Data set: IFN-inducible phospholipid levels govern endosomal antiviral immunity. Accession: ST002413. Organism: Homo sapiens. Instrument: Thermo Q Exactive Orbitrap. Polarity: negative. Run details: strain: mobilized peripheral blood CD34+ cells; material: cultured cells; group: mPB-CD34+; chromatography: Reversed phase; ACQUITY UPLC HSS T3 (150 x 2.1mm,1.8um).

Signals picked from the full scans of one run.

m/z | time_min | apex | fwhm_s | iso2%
706.558 | 12.04 | 2.0e4 | 158 | -
847.652 | 12.04 | 1.4e4 | 17 | -
509.157 | 12.04 | 1.3e4 | 82 | -
431.197 | 12.04 | 1.1e4 | 10 | -
699.444 | 12.04 | 1.1e4 | 14 | -
701.597 | 12.04 | 1.0e4 | 11 | -
216.854 | 12.04 | 9.3e3 | 18 | -
163.840 | 12.06 | 1.7e4 | 146 | -
224.933 | 12.06 | 1.0e4 | 60 | -
840.536 | 12.06 | 9.2e3 | 10 | -
937.633 | 12.06 | 8.9e3 | 14 | -
423.163 | 12.06 | 7.9e3 | 18 | -
692.543 | 12.09 | 2.1e4 | 141 | -
561.397 | 12.09 | 1.9e4 | 7 | -
757.409 | 12.09 | 1.3e4 | 212 | -
465.129 | 12.09 | 1.0e4 | 20 | -
821.645 | 12.11 | 2.2e4 | 187 | -
762.511 | 12.11 | 2.1e4 | 18 | -
248.081 | 12.11 | 1.3e4 | 20 | -
809.605 | 12.11 | 1.3e4 | 39 | -
1265.986 | 12.13 | 1.4e4 | 306 | -
508.378 | 12.13 | 1.3e4 | 127 | -
774.532 | 12.16 | 1.9e4 | 21 | -
656.397 | 12.16 | 1.7e4 | 151 | -
231.944 | 12.18 | 2.9e4 | 266 | -
293.181 | 12.18 | 2.1e4 | 293 | -
680.408 | 12.18 | 1.3e4 | 31 | -
793.619 | 12.18 | 1.2e4 | 74 | -
510.350 | 12.18 | 1.1e4 | 31 | -
178.880 | 12.18 | 1.0e4 | 8 | -
162.019 | 12.18 | 9.1e3 | 13 | -
154.087 | 12.18 | 8.7e3 | 14 | -
832.665 | 12.20 | 3.0e4 | 45 | -
702.417 | 12.20 | 2.7e4 | 227 | -
833.654 | 12.20 | 2.6e4 | 68 | -
519.392 | 12.20 | 1.7e4 | 148 | -
236.097 | 12.20 | 1.4e4 | 258 | -
268.193 | 12.20 | 1.3e4 | 288 | -
697.387 | 12.20 | 1.2e4 | 161 | -
371.126 | 12.20 | 1.2e4 | 192 | -
